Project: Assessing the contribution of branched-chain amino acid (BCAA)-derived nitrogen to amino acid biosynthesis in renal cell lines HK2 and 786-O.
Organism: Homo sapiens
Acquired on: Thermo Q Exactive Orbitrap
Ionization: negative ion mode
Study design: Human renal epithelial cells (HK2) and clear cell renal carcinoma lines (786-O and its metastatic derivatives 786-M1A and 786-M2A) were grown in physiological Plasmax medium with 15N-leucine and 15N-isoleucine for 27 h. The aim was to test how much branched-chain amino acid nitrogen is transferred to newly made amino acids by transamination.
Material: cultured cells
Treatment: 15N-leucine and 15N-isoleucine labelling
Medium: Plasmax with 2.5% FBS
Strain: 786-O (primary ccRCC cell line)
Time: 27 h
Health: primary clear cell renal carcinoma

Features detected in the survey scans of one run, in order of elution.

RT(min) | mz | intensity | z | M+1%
2.54 | 202.018 | 1.2e5 | - | -
2.54 | 202.108 | 1.1e5 | - | -
2.54 | 110.025 | 9.6e4 | - | -
2.57 | 217.107 | 1.0e6 | - | -
2.57 | 206.033 | 9.6e5 | - | -
2.57 | 285.218 | 9.4e5 | - | -
2.57 | 157.087 | 8.6e5 | - | -
2.57 | 487.196 | 7.6e5 | - | -
2.57 | 448.966 | 7.6e5 | - | -
2.57 | 192.066 | 7.4e5 | - | -
2.57 | 295.139 | 7.4e5 | - | -
2.57 | 190.054 | 7.0e5 | - | -
2.57 | 448.364 | 6.9e5 | - | -
2.57 | 213.040 | 6.7e5 | - | -
2.57 | 96.960 | 6.3e5 | - | -
2.57 | 372.968 | 6.1e5 | - | -
2.57 | 214.144 | 6.1e5 | - | -
2.57 | 315.181 | 6.0e5 | - | -
2.57 | 133.087 | 5.9e5 | - | -
2.57 | 159.066 | 5.9e5 | - | -
2.57 | 367.171 | 5.7e5 | - | -
2.57 | 188.092 | 5.6e5 | - | -
2.57 | 110.974 | 5.6e5 | - | -
2.57 | 159.102 | 5.2e5 | - | -
2.57 | 339.166 | 4.7e5 | - | -
2.57 | 157.050 | 4.6e5 | - | -
2.57 | 287.150 | 4.5e5 | - | -
2.57 | 231.087 | 4.3e5 | - | -
2.57 | 164.986 | 4.3e5 | - | -
2.57 | 222.044 | 4.3e5 | - | -
2.57 | 450.962 | 4.1e5 | - | -
2.57 | 178.018 | 3.9e5 | - | -
2.57 | 215.092 | 3.9e5 | - | -
2.57 | 313.249 | 3.6e5 | - | -
2.57 | 127.076 | 3.4e5 | - | -
2.57 | 293.919 | 3.3e5 | - | -
2.57 | 400.120 | 3.3e5 | - | -
2.57 | 295.917 | 3.1e5 | - | -
2.57 | 185.045 | 3.0e5 | - | -
2.57 | 217.071 | 3.0e5 | - | -
2.57 | 245.102 | 3.0e5 | - | -
2.57 | 173.081 | 2.9e5 | - | -
2.57 | 131.071 | 2.8e5 | - | -
2.57 | 83.050 | 2.8e5 | - | -
2.57 | 138.086 | 2.5e5 | - | -
2.57 | 181.017 | 2.0e5 | - | -
2.57 | 259.118 | 1.7e5 | - | -
2.57 | 203.092 | 1.3e5 | - | -
2.57 | 215.056 | 1.1e5 | - | -
2.57 | 155.035 | 1.0e5 | - | -
2.59 | 129.055 | 1.0e6 | - | -
2.59 | 261.699 | 9.9e5 | 3 | 43
2.59 | 199.024 | 9.8e5 | - | -
2.59 | 144.066 | 8.1e5 | - | -
2.59 | 102.056 | 8.0e5 | - | -
2.59 | 514.037 | 7.9e5 | - | -
2.59 | 251.113 | 7.6e5 | - | -
2.59 | 192.017 | 7.2e5 | - | -
2.59 | 227.103 | 7.1e5 | - | -
2.59 | 364.002 | 7.0e5 | - | -
2.59 | 227.009 | 6.9e5 | - | -
2.59 | 216.967 | 6.8e5 | - | -
2.59 | 145.050 | 6.6e5 | - | -
2.59 | 243.160 | 6.3e5 | - | -
2.59 | 247.118 | 6.2e5 | - | -
2.59 | 117.055 | 6.0e5 | - | -
2.59 | 205.064 | 5.9e5 | - | -
2.59 | 95.025 | 5.9e5 | - | -
2.59 | 248.956 | 5.7e5 | - | -
2.59 | 198.035 | 5.3e5 | - | -
2.59 | 85.029 | 4.7e5 | - | -
2.59 | 375.166 | 4.4e5 | - | -
2.59 | 134.988 | 4.3e5 | - | -
2.59 | 301.165 | 3.9e5 | - | -
2.59 | 151.007 | 3.8e5 | - | -
2.59 | 203.056 | 3.8e5 | - | -
2.59 | 212.989 | 3.8e5 | - | -
2.59 | 197.027 | 3.5e5 | - | -
2.59 | 153.071 | 3.5e5 | - | -
2.59 | 223.028 | 3.3e5 | - | -
2.59 | 147.066 | 3.3e5 | - | -
2.59 | 427.060 | 2.9e5 | - | -
2.59 | 178.051 | 2.8e5 | - | -
2.59 | 126.056 | 2.7e5 | - | -
2.59 | 145.087 | 2.6e5 | - | -
2.59 | 223.798 | 1.4e5 | - | -
2.59 | 326.017 | 1.2e5 | - | -
2.59 | 221.800 | 1.1e5 | - | -
2.59 | 149.060 | 1.1e5 | - | -
2.59 | 113.035 | 9.2e4 | - | -
2.59 | 287.113 | 9.1e4 | - | -
2.61 | 403.085 | 9.9e5 | - | -
2.61 | 191.028 | 9.1e5 | - | -
2.61 | 134.991 | 8.5e5 | - | -
2.61 | 207.087 | 7.8e5 | - | -
2.61 | 93.046 | 6.6e5 | - | -
2.61 | 117.997 | 5.7e5 | - | -
2.61 | 125.900 | 5.1e5 | - | -
2.61 | 413.082 | 4.9e5 | - | -
2.61 | 628.126 | 4.3e5 | - | -
2.61 | 290.160 | 4.2e5 | - | -
2.61 | 405.136 | 4.2e5 | - | -
2.61 | 127.897 | 3.5e5 | - | -
2.61 | 292.965 | 3.4e5 | - | -
2.61 | 215.103 | 3.0e5 | - | -
2.61 | 201.088 | 2.6e5 | - | -
2.61 | 93.001 | 2.5e5 | - | -
2.61 | 425.159 | 2.4e5 | - | -
2.61 | 79.954 | 2.3e5 | - | -
2.61 | 209.027 | 2.2e5 | - | -
2.61 | 111.045 | 1.2e5 | - | -
2.63 | 103.040 | 5.6e5 | - | -
2.63 | 145.014 | 4.3e5 | - | -
2.63 | 417.064 | 3.5e5 | - | -
2.63 | 272.034 | 3.3e5 | - | -
2.63 | 622.087 | 2.7e5 | - | -
2.63 | 439.045 | 2.3e5 | - | -
2.63 | 229.144 | 1.5e5 | - | -
2.63 | 202.071 | 1.4e5 | - | -
2.65 | 194.868 | 4.7e5 | - | -
2.65 | 351.030 | 3.7e5 | - | -
2.65 | 172.098 | 2.9e5 | - | -
2.65 | 449.013 | 2.5e5 | - | -
2.65 | 454.317 | 2.2e5 | - | -
2.65 | 642.105 | 2.0e5 | - | -
2.65 | 292.010 | 1.9e5 | - | -
2.65 | 405.046 | 1.6e5 | - | -
2.65 | 426.118 | 1.2e5 | - | -
2.67 | 353.102 | 3.3e5 | - | -
2.67 | 136.040 | 2.3e5 | - | -
2.67 | 352.082 | 2.3e5 | - | -
2.67 | 96.977 | 2.0e5 | - | -
2.67 | 379.997 | 1.8e5 | - | -
2.67 | 232.082 | 1.3e5 | - | -
2.67 | 126.953 | 1.3e5 | - | -
2.67 | 207.998 | 9.2e4 | - | -
2.69 | 251.034 | 5.4e5 | - | -
2.69 | 167.851 | 3.4e5 | - | -
2.69 | 194.074 | 2.5e5 | - | -
2.69 | 365.273 | 2.3e5 | - | -
2.69 | 521.202 | 1.8e5 | - | -
2.69 | 249.149 | 1.6e5 | - | -
2.69 | 134.006 | 1.6e5 | - | -
2.69 | 412.139 | 1.6e5 | - | -
2.69 | 381.993 | 1.6e5 | - | -
2.69 | 307.956 | 1.5e5 | - | -
2.69 | 368.113 | 1.4e5 | - | -
2.69 | 165.963 | 1.2e5 | - | -
2.69 | 187.072 | 1.1e5 | - | -
2.69 | 93.018 | 9.8e4 | - | -
2.69 | 451.080 | 8.7e4 | - | -
2.69 | 97.029 | 8.7e4 | - | -
2.71 | 368.014 | 8.3e5 | - | -
2.71 | 192.087 | 3.9e5 | - | -
2.71 | 387.144 | 3.2e5 | - | -
2.71 | 159.029 | 2.7e5 | - | -
2.71 | 327.086 | 1.4e5 | - | -
2.71 | 370.010 | 1.1e5 | - | -
2.73 | 440.054 | 4.9e5 | - | -
2.73 | 428.170 | 2.3e5 | - | -
2.73 | 385.128 | 1.7e5 | - | -
2.73 | 326.146 | 1.5e5 | - | -
2.73 | 445.991 | 1.4e5 | - | -
2.73 | 98.949 | 1.4e5 | - | -
2.73 | 517.052 | 9.5e4 | - | -
2.73 | 236.023 | 8.6e4 | - | -
2.75 | 264.933 | 1.9e5 | - | -
2.75 | 233.114 | 1.4e5 | - | -
2.75 | 222.098 | 8.8e4 | - | -
2.75 | 148.991 | 8.8e4 | - | -
2.78 | 169.027 | 6.5e5 | - | -
2.78 | 130.939 | 6.2e5 | - | -
2.78 | 189.935 | 2.0e5 | - | -
2.78 | 114.019 | 1.6e5 | - | -
2.78 | 391.219 | 1.2e5 | - | -
2.78 | 224.762 | 9.9e4 | - | -
2.78 | 154.051 | 9.6e4 | - | -
2.78 | 405.977 | 8.6e4 | - | -
2.80 | 426.286 | 4.1e5 | 1 | 29
2.80 | 178.815 | 2.1e5 | - | -
2.80 | 204.087 | 1.6e5 | - | -
2.80 | 172.061 | 1.6e5 | - | -
2.80 | 340.005 | 1.5e5 | - | -
2.80 | 495.168 | 1.5e5 | - | -
2.80 | 142.051 | 1.5e5 | - | -
2.80 | 93.019 | 9.6e4 | - | -
2.80 | 361.150 | 8.6e4 | - | -
2.82 | 87.009 | 7.7e5 | - | -
2.82 | 88.040 | 1.7e5 | - | -
2.82 | 114.056 | 1.7e5 | - | -
2.82 | 99.045 | 1.6e5 | - | -
2.82 | 176.817 | 1.4e5 | - | -
2.82 | 120.066 | 1.4e5 | - | -
2.82 | 180.813 | 1.2e5 | - | -
2.82 | 348.052 | 9.3e4 | - | -
2.82 | 223.133 | 8.7e4 | - | -
2.82 | 220.039 | 8.6e4 | - | -
2.84 | 164.002 | 5.5e5 | - | -
2.84 | 219.087 | 5.3e5 | - | -
2.84 | 260.993 | 4.2e5 | - | -
2.84 | 127.040 | 2.2e5 | - | -
2.84 | 112.040 | 1.4e5 | - | -
2.84 | 357.133 | 9.1e4 | - | -
2.86 | 152.002 | 5.5e5 | - | -
2.86 | 279.026 | 1.1e5 | - | -
2.86 | 113.024 | 1.0e5 | - | -
2.88 | 437.214 | 1.0e6 | 1 | 18
2.88 | 392.068 | 2.5e5 | - | -
2.88 | 175.061 | 1.6e5 | - | -
2.88 | 298.029 | 1.4e5 | - | -
2.88 | 276.145 | 1.3e5 | - | -
2.88 | 189.034 | 1.0e5 | - | -
2.90 | 281.099 | 6.4e5 | 1 | 10
2.90 | 212.023 | 5.0e5 | - | -
2.90 | 77.007 | 4.8e5 | - | -
2.90 | 240.085 | 2.7e5 | - | -
2.90 | 90.971 | 2.6e5 | - | -
2.90 | 322.077 | 1.7e5 | - | -
2.90 | 300.027 | 1.5e5 | - | -
2.90 | 122.994 | 1.4e5 | - | -
2.90 | 459.165 | 1.4e5 | - | -
2.90 | 435.141 | 1.2e5 | - | -
2.92 | 435.111 | 7.2e5 | 1 | 13
2.92 | 206.103 | 5.8e5 | 1 | 10
2.92 | 330.086 | 4.3e5 | - | -
2.92 | 193.028 | 2.2e5 | - | -
2.92 | 326.091 | 2.1e5 | - | -
2.92 | 155.002 | 2.0e5 | - | -
2.92 | 202.951 | 2.0e5 | - | -
2.92 | 170.996 | 1.9e5 | - | -
2.92 | 288.021 | 1.7e5 | - | -
2.92 | 146.082 | 1.5e5 | - | -
2.92 | 341.102 | 1.5e5 | - | -
2.92 | 199.969 | 1.4e5 | - | -
2.92 | 218.094 | 1.4e5 | - | -
2.92 | 272.026 | 1.2e5 | - | -
2.92 | 321.978 | 1.2e5 | - | -
2.92 | 240.143 | 1.1e5 | - | -
2.92 | 375.053 | 1.1e5 | - | -
2.92 | 93.019 | 9.0e4 | - | -
2.95 | 303.050 | 4.1e5 | - | -
2.95 | 352.037 | 3.9e5 | - | -
2.95 | 124.007 | 3.0e5 | - | -
2.95 | 194.905 | 2.8e5 | - | -
2.95 | 166.984 | 1.8e5 | - | -
2.95 | 319.980 | 1.3e5 | - | -
2.95 | 323.091 | 1.3e5 | - | -
2.95 | 222.764 | 1.3e5 | - | -
2.95 | 188.056 | 1.1e5 | - | -
2.95 | 80.917 | 1.1e5 | - | -
2.95 | 144.030 | 1.0e5 | - | -
2.97 | 129.019 | 6.8e5 | - | -
2.97 | 148.061 | 4.3e5 | - | -
2.97 | 203.834 | 2.1e5 | - | -
2.97 | 252.145 | 1.9e5 | - | -
2.97 | 246.941 | 1.5e5 | - | -
2.97 | 348.042 | 1.5e5 | - | -
2.97 | 413.123 | 1.4e5 | - | -
2.97 | 122.025 | 1.0e5 | - | -
2.97 | 134.865 | 1.0e5 | - | -
2.97 | 147.066 | 9.6e4 | - | -
2.97 | 268.082 | 9.0e4 | - | -
2.99 | 130.051 | 6.0e5 | - | -
2.99 | 114.936 | 3.4e5 | - | -
2.99 | 93.019 | 8.8e4 | - | -
2.99 | 281.062 | 8.6e4 | - | -
3.01 | 326.013 | 2.0e5 | - | -
3.03 | 324.016 | 4.9e5 | - | -
3.03 | 238.039 | 3.6e5 | - | -
3.03 | 169.065 | 1.0e5 | - | -
3.05 | 215.128 | 3.2e5 | 1 | 13
3.05 | 302.064 | 3.2e5 | - | -
3.05 | 302.028 | 2.2e5 | - | -
3.05 | 184.019 | 1.9e5 | 2 | 28
3.05 | 154.947 | 1.6e5 | - | -
3.05 | 184.967 | 1.4e5 | - | -
3.05 | 304.061 | 1.2e5 | - | -
3.05 | 303.059 | 1.1e5 | - | -
3.05 | 259.118 | 1.1e5 | - | -
3.08 | 172.957 | 8.1e5 | - | -
3.08 | 163.061 | 4.3e5 | 1 | 7
3.08 | 216.984 | 4.0e5 | - | -
3.08 | 166.017 | 3.0e5 | - | -
3.08 | 243.080 | 1.6e5 | - | -
3.08 | 248.107 | 1.5e5 | - | -
3.08 | 207.830 | 8.9e4 | - | -
3.10 | 123.902 | 8.8e5 | - | -
3.10 | 125.900 | 3.6e5 | - | -
3.10 | 306.167 | 1.7e5 | - | -
3.10 | 216.087 | 1.3e5 | - | -
3.10 | 232.924 | 9.9e4 | - | -
3.12 | 105.936 | 6.6e5 | - | -
3.12 | 377.096 | 3.7e5 | 1 | 16
3.12 | 293.135 | 3.7e5 | 1 | 12
3.12 | 256.919 | 3.6e5 | - | -
3.12 | 134.047 | 3.1e5 | - | -
3.12 | 299.992 | 1.5e5 | - | -
3.12 | 258.916 | 1.4e5 | - | -
3.14 | 188.897 | 5.9e5 | - | -
3.14 | 190.894 | 4.1e5 | - | -
3.14 | 167.931 | 2.9e5 | - | -
3.14 | 334.896 | 2.1e5 | - | -
3.14 | 296.987 | 1.9e5 | - | -
3.14 | 224.056 | 1.3e5 | - | -
3.14 | 356.131 | 1.1e5 | - | -
3.14 | 169.928 | 1.1e5 | - | -
3.18 | 253.032 | 1.7e5 | - | -
3.20 | 287.028 | 8.2e5 | 1 | 5
3.23 | 228.931 | 1.9e5 | - | -
3.23 | 197.023 | 1.7e5 | - | -
3.23 | 275.028 | 1.3e5 | - | -
3.23 | 167.997 | 1.1e5 | - | -
3.23 | 149.002 | 9.9e4 | - | -
3.23 | 188.939 | 9.2e4 | - | -
3.23 | 304.044 | 8.8e4 | - | -
3.25 | 146.046 | 5.8e5 | - | -
3.25 | 203.067 | 3.9e5 | - | -
3.25 | 116.928 | 3.7e5 | - | -
3.25 | 114.936 | 3.1e5 | - | -
3.25 | 218.066 | 2.7e5 | - | -
3.25 | 89.021 | 2.1e5 | - | -
3.25 | 398.123 | 1.3e5 | - | -
3.25 | 181.050 | 1.3e5 | - | -
3.25 | 266.063 | 1.0e5 | - | -
3.25 | 149.045 | 1.0e5 | - | -
3.25 | 78.919 | 9.7e4 | - | -
3.27 | 90.028 | 9.8e5 | - | -
3.27 | 302.055 | 3.4e5 | - | -
3.27 | 259.996 | 3.0e5 | - | -
3.27 | 373.128 | 2.8e5 | - | -
3.27 | 162.960 | 1.7e5 | - | -
3.27 | 100.004 | 1.4e5 | - | -
3.27 | 327.050 | 1.1e5 | - | -
3.27 | 219.186 | 9.2e4 | - | -
3.29 | 140.968 | 9.0e5 | - | -
3.29 | 123.902 | 8.8e5 | - | -
3.29 | 140.986 | 8.1e5 | - | -
3.29 | 160.061 | 6.3e5 | 1 | 8
3.29 | 257.998 | 3.2e5 | - | -
3.29 | 307.114 | 1.9e5 | - | -
3.29 | 89.014 | 1.3e5 | - | -
3.29 | 199.072 | 1.3e5 | - | -
3.29 | 166.957 | 1.2e5 | - | -
3.29 | 89.033 | 1.1e5 | - | -
3.29 | 214.969 | 9.5e4 | - | -
3.31 | 149.986 | 6.0e5 | - | -
3.31 | 343.072 | 4.2e5 | 1 | 24
3.31 | 329.102 | 3.3e5 | 1 | 12
3.31 | 205.071 | 1.8e5 | - | -
3.31 | 214.048 | 1.6e5 | - | -
3.31 | 107.050 | 1.5e5 | - | -
3.31 | 224.023 | 1.4e5 | - | -
3.31 | 164.035 | 1.4e5 | - | -
3.31 | 184.007 | 1.2e5 | - | -
3.31 | 208.061 | 1.2e5 | - | -
3.31 | 122.967 | 1.1e5 | - | -
3.31 | 310.060 | 1.0e5 | - | -
3.31 | 192.998 | 9.3e4 | - | -
3.33 | 89.022 | 2.0e5 | - | -
3.33 | 135.971 | 1.4e5 | - | -
3.33 | 79.956 | 1.2e5 | - | -
3.33 | 94.030 | 1.1e5 | - | -
3.33 | 361.037 | 8.5e4 | - | -
3.35 | 186.045 | 7.4e5 | - | -
3.35 | 112.051 | 6.2e5 | - | -
3.35 | 336.042 | 3.5e5 | - | -
3.35 | 80.965 | 3.4e5 | - | -
3.35 | 387.109 | 3.2e5 | - | -
3.35 | 120.066 | 2.9e5 | - | -
3.35 | 347.134 | 2.5e5 | 1 | 23
3.35 | 156.954 | 2.1e5 | - | -
3.35 | 160.955 | 1.5e5 | - | -
3.35 | 156.939 | 1.2e5 | - | -
3.35 | 156.974 | 9.3e4 | - | -
3.37 | 250.888 | 3.0e5 | - | -
3.37 | 188.045 | 1.5e5 | - | -
3.37 | 430.051 | 1.2e5 | - | -
3.37 | 93.019 | 1.2e5 | - | -
3.39 | 138.019 | 5.8e5 | 1 | 10
3.39 | 114.936 | 3.8e5 | - | -
3.39 | 79.956 | 1.8e5 | - | -
3.39 | 143.035 | 1.3e5 | - | -
3.39 | 509.147 | 1.1e5 | - | -
3.39 | 245.102 | 1.0e5 | - | -
3.39 | 178.945 | 9.0e4 | - | -
3.41 | 129.019 | 9.6e5 | - | -
3.41 | 169.849 | 4.8e5 | - | -
3.41 | 229.901 | 1.5e5 | - | -
3.41 | 96.960 | 1.1e5 | - | -
3.41 | 240.864 | 9.4e4 | - | -
3.44 | 157.123 | 1.0e6 | - | -
3.44 | 120.066 | 9.9e5 | - | -
3.44 | 123.902 | 8.7e5 | - | -
3.44 | 112.051 | 7.2e5 | - | -
3.44 | 333.073 | 2.3e5 | - | -
3.44 | 102.064 | 2.0e5 | - | -
3.44 | 209.041 | 1.9e5 | - | -
3.44 | 282.816 | 1.8e5 | - | -
3.44 | 158.045 | 1.8e5 | - | -
3.44 | 238.867 | 1.4e5 | - | -
